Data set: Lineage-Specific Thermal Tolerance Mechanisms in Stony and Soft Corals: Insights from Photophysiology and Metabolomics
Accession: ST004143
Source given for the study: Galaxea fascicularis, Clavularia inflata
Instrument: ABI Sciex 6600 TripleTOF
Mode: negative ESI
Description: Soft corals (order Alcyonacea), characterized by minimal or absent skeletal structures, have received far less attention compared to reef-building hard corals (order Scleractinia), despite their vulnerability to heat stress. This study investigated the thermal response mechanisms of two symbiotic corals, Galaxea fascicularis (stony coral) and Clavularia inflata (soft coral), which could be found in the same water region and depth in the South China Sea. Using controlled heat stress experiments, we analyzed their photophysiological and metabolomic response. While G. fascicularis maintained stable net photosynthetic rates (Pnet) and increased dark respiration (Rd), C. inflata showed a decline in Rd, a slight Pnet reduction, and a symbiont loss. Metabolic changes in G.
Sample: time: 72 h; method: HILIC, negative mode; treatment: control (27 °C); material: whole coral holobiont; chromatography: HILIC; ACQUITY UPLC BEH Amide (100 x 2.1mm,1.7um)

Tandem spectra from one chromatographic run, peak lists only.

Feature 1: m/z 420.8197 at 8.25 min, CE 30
340.827,1000 238.888,619 322.822,339 402.778,260 340.802,87 322.843,85 59.018,36

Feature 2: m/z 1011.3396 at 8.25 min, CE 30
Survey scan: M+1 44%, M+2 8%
951.336,1000 508.166,442 951.307,372 526.180,156

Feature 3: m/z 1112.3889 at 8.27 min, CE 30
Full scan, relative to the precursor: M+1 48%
1011.340,1000 951.333,390 993.323,352 526.179,205 951.293,156 909.351,101 993.369,99 1011.434,40 951.259,39 508.156,38 454.166,36

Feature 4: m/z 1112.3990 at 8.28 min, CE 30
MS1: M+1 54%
993.338,1000 1011.341,675 951.347,659 1011.373,369 951.300,297 909.315,179 1026.608,127 1011.301,106 636.518,100 526.185,91 454.150,63 993.400,31

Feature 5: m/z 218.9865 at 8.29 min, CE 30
59.014,1000 136.950,180 158.981,138 130.947,125 159.899,111 157.019,110 114.965,94 154.949,82 132.983,76 78.956,58 159.002,55 116.928,47 116.952,47

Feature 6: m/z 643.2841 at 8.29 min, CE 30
643.281,1000 540.088,175 141.020,89 59.015,43

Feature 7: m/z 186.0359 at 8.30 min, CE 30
57.973,1000

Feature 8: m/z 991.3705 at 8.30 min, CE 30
991.386,1000 991.331,708 991.426,292

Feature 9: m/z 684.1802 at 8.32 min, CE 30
594.160,1000

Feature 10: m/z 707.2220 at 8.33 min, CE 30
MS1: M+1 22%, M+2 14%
707.228,1000 59.016,48 557.148,23

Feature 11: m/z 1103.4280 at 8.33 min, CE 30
754.299,1000 405.148,569

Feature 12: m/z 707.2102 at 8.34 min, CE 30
707.203,1000 425.136,180 402.952,105 149.048,85 311.099,62 648.775,45 59.013,44 141.020,42

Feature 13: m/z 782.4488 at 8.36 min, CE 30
782.459,1000 658.774,50 141.014,43 265.145,43 59.015,25

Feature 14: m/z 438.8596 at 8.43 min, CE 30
265.146,1000

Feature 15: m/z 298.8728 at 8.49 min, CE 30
262.864,1000 260.856,854 262.855,482 200.924,429 280.868,406 280.913,406 238.884,375 156.983,304 217.004,268 59.016,228 176.933,161 172.961,159 78.959,159 158.924,153 198.992,124 172.907,80

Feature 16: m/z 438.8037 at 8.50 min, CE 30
265.145,1000 340.824,59

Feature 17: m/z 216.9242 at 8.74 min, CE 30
59.014,1000 156.981,162

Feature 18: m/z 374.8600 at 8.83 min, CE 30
59.014,1000 338.844,840 217.000,770 356.860,600 314.875,437 312.872,363 312.845,290 260.868,265 217.022,242 200.984,240 338.975,226 254.948,196 276.833,188 173.016,162 78.918,146 296.871,141 260.844,132 60.993,132 254.871,123 200.993,58 78.963,36

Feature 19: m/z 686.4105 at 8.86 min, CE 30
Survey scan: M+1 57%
686.417,1000 642.385,225 642.356,44 580.333,42 496.279,39 602.812,34 546.700,33 145.099,17 684.211,9 59.013,8

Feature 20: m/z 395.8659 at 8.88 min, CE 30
359.852,1000 255.879,675 59.014,308 359.822,308 299.872,225 298.867,224 395.867,177 116.930,167 61.988,153 117.929,141 315.883,115 158.937,82

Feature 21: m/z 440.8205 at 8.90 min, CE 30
265.145,1000 267.144,639 422.864,144 266.150,141 396.845,55 404.893,39 342.831,38 342.815,33 362.900,31 320.878,31

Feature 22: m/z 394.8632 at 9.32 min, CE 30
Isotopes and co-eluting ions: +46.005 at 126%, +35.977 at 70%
116.928,1000 59.015,588 358.903,403 197.090,392 298.879,386 332.857,344 358.850,332 194.906,234 376.897,227 376.838,206 340.859,196 314.864,189 358.829,181 274.943,176 316.918,151 278.872,146 314.889,141 135.948,124 60.994,118 295.891,110 61.989,80 336.832,78

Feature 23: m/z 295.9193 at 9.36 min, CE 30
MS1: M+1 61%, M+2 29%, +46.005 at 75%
235.933,1000 61.991,513 59.018,491 277.882,465 79.955,416 217.911,137

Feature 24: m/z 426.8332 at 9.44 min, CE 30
59.014,1000 390.892,735 337.898,735 382.818,728 408.897,451 218.926,440 364.899,426 114.933,399 300.950,387 234.913,228 141.020,177

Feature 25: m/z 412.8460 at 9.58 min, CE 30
394.815,1000 59.015,913 394.873,778 376.838,760 316.824,684 350.870,524 376.888,434 376.811,434 368.840,430 412.852,341 358.897,318 394.843,222 141.018,199 252.939,178 358.826,106 78.959,99 61.989,88

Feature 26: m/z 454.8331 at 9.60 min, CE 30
418.818,1000 397.347,696 59.014,690 418.873,536 366.859,535 336.822,512 400.856,419 116.926,311 374.807,270 281.137,234 78.955,186 374.909,135 358.860,132 265.137,114

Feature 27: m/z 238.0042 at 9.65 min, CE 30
61.988,1000 159.962,363 158.963,80 117.929,45 63.993,44 115.969,37 219.860,36

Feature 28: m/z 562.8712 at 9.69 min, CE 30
339.912,1000 471.949,576 248.972,168 248.988,163 526.830,75 59.013,58 544.793,55 544.809,55 518.767,54 482.807,52 141.016,52 462.864,51 158.833,50 412.826,48 562.879,37 544.840,37 526.803,36 418.891,32

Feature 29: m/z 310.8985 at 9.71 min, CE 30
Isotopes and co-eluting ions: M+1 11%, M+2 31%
274.881,1000 232.928,65

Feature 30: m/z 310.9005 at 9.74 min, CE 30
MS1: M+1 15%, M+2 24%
274.879,1000 232.925,33

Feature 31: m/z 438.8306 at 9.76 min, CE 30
265.147,1000

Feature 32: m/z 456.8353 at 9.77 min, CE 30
420.837,1000 402.833,448 420.872,339 265.142,215 394.858,197 438.788,173 438.862,138 420.793,102 374.832,96 340.889,92 78.957,73 358.869,63 59.016,51 356.884,47 42.999,43 61.989,39

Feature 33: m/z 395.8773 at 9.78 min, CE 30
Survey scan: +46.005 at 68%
377.831,1000 116.928,587 255.879,457 377.882,445 281.869,384 275.892,285 117.931,279 59.014,263 359.842,217 237.873,176 60.994,134 61.986,90 43.001,75 42.004,74

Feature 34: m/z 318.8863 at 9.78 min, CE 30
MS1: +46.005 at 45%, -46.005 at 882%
145.097,1000 145.063,900 318.889,593 300.937,504 282.963,384 116.930,314 127.052,304 196.915,291 238.897,289 238.869,257 282.848,209 128.039,188 282.939,140 256.906,133 198.953,117 257.918,67 78.959,37

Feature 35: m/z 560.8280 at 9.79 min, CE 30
471.949,1000 337.910,625 248.978,199 524.850,80 524.810,61 506.811,37 542.815,31 524.887,30

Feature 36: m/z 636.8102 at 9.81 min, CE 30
582.786,1000 600.752,443 600.769,359 248.974,307 522.793,172 600.808,167 556.775,161 600.852,134 582.743,132 557.742,129 558.762,97 248.995,86 618.697,68 618.764,68 600.726,67 600.794,67 556.738,64 248.988,59 618.790,34 600.692,33 591.810,33 582.914,33

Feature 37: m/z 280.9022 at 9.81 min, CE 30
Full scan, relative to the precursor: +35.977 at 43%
218.894,1000 200.910,958 214.917,743 214.903,495

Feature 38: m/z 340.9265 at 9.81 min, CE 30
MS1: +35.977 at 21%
61.988,1000 281.236,639 256.961,611 222.913,379 322.892,228 280.909,213 278.867,212 220.899,189

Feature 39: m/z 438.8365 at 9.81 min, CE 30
265.146,1000

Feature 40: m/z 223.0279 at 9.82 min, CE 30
182.926,1000 151.018,909 223.030,828 90.972,529 59.018,142

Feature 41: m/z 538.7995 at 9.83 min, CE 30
502.792,1000 484.816,624 502.824,548 520.809,304 476.790,267 458.797,196 502.860,137 460.802,131 438.833,128 502.876,69 438.858,64 42.999,40 59.016,34

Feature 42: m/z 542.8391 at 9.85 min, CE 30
506.811,1000 524.823,550 506.787,514 524.873,385 524.788,357 488.818,345 462.820,336 332.917,175 274.880,159 418.867,147 265.150,137 524.738,110 78.959,107 462.842,103 446.828,102 265.134,78 42.005,62 462.808,52 446.847,51 43.000,47

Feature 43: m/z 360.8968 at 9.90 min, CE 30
265.146,1000 59.014,718 342.861,657 61.989,278 282.897,257 42.999,252 257.927,249 260.921,247 280.905,239 294.891,201 248.978,194 276.881,177 316.866,132 198.958,120 96.964,117 261.924,110 78.959,91 298.902,88 276.860,85 222.999,76 198.964,72 187.043,70

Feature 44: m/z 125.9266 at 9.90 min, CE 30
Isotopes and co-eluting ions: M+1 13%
41.999,1000 61.990,95 63.991,72

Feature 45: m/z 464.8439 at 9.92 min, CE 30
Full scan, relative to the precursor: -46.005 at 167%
446.843,1000 384.839,726 361.896,548 428.836,426 446.887,261 386.866,243 59.014,221 428.926,170 405.290,166 364.883,79

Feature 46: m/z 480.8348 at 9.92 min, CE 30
444.843,1000 265.143,214 418.837,107 462.841,92 400.833,67 402.841,60 396.873,37 380.857,36

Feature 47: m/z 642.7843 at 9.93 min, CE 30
606.770,1000 588.781,636 606.821,553 606.796,509 606.742,500 570.854,309 598.258,272 624.837,251 624.783,211 588.850,209 588.825,183 562.799,170 597.758,141 624.725,108 597.811,105 564.890,102 61.989,92 396.849,86 624.759,72 624.800,72 588.744,70 588.805,70

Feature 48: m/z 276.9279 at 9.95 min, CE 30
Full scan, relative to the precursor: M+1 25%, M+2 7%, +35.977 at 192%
258.924,1000 240.911,258 214.911,85

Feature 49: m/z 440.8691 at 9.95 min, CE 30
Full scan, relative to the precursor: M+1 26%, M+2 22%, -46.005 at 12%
422.866,1000 265.145,730 267.148,425 266.153,161 358.880,94 404.855,79 378.853,60 360.877,59 267.063,47 422.908,42 386.934,41 294.912,35 59.016,30

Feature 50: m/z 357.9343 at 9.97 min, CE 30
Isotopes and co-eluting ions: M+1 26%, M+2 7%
61.989,1000 258.920,485 274.879,43

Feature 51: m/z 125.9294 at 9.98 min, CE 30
41.999,1000 125.931,137 61.991,77 95.949,72

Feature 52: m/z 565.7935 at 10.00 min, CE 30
529.824,1000 418.844,667 547.809,559 444.826,366 503.859,366 547.841,331 529.926,200 529.855,200 547.781,152 444.848,137 547.852,102 485.798,96 462.830,93 43.000,43

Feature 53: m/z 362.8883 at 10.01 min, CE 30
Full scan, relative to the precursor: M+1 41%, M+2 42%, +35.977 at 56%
259.929,1000 278.940,483 258.919,466 220.897,399 59.016,397 259.916,267 238.906,256 265.138,202 265.158,202 241.913,193 43.000,149 267.144,135 61.987,98 60.996,65

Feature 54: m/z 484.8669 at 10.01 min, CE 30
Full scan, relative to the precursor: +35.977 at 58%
466.875,1000 448.866,587 466.848,520 422.871,365 448.888,301 311.164,263 466.899,138 318.895,127 466.812,123 318.884,102 381.856,83 352.870,80 404.830,57 154.953,35

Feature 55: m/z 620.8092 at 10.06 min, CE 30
584.791,1000 566.802,181 265.148,175 584.824,166 548.812,85 540.755,83 544.790,61 540.781,60 602.820,56 526.832,40 602.996,38 557.837,37 602.767,35 504.818,35 566.759,34

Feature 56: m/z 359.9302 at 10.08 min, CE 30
61.989,1000 260.919,304 341.867,198 275.879,128 258.916,108 276.873,56 323.866,48 301.933,47 275.887,33 259.919,32

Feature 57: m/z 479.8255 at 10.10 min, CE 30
443.845,1000 376.844,81 461.855,59 425.839,58 400.832,39 399.841,35 397.880,35

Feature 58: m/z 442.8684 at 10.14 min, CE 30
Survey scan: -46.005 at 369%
424.861,1000 362.855,208 339.871,192 380.860,192 406.856,141 146.965,119 282.958,119 380.841,119 267.147,114 424.918,113 61.991,104 265.145,96 406.874,79 361.897,75 327.796,71 406.918,63 258.926,63 424.823,61 370.999,61 362.881,60 360.927,60 357.873,59

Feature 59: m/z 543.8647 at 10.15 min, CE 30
422.860,1000 525.829,628 525.860,306 396.861,229 265.145,208 507.835,199 507.807,178 412.818,160 489.909,160 487.851,148 440.876,140 440.821,129 467.886,128 440.799,109 424.862,107 507.883,107 508.232,100 248.975,100 507.927,84 266.151,83 227.007,78 376.885,72

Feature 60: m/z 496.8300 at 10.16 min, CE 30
478.817,1000 460.836,717 460.896,604 460.805,566 434.820,293 61.988,235 420.873,216 396.867,210 362.893,201 224.150,158 223.748,158 222.943,105 42.999,92 112.956,75 416.810,72 227.101,53 225.229,53

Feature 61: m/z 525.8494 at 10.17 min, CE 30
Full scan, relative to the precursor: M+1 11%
422.861,1000 489.907,387 507.837,228 507.878,175 440.869,172 376.895,106 525.850,89 489.830,86 61.985,77 362.904,44 489.858,34

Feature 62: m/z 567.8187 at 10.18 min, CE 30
464.879,1000 549.813,891 464.903,688 531.828,527 549.844,521 464.830,389 531.957,386 446.870,354 446.894,218 61.989,210 420.856,159 464.850,132 549.873,121 363.892,98 446.844,95 194.905,72 531.799,59 466.854,56 146.968,43 266.154,42 265.148,42

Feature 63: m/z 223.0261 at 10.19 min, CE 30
223.026,1000 166.061,952 149.007,781 43.000,717 59.016,688 61.988,651 145.028,569 74.990,546 179.145,396 151.028,387 207.003,340 182.935,320 178.048,315 42.002,268 149.015,192 62.995,188 74.997,136 204.050,113 65.017,64 62.985,62
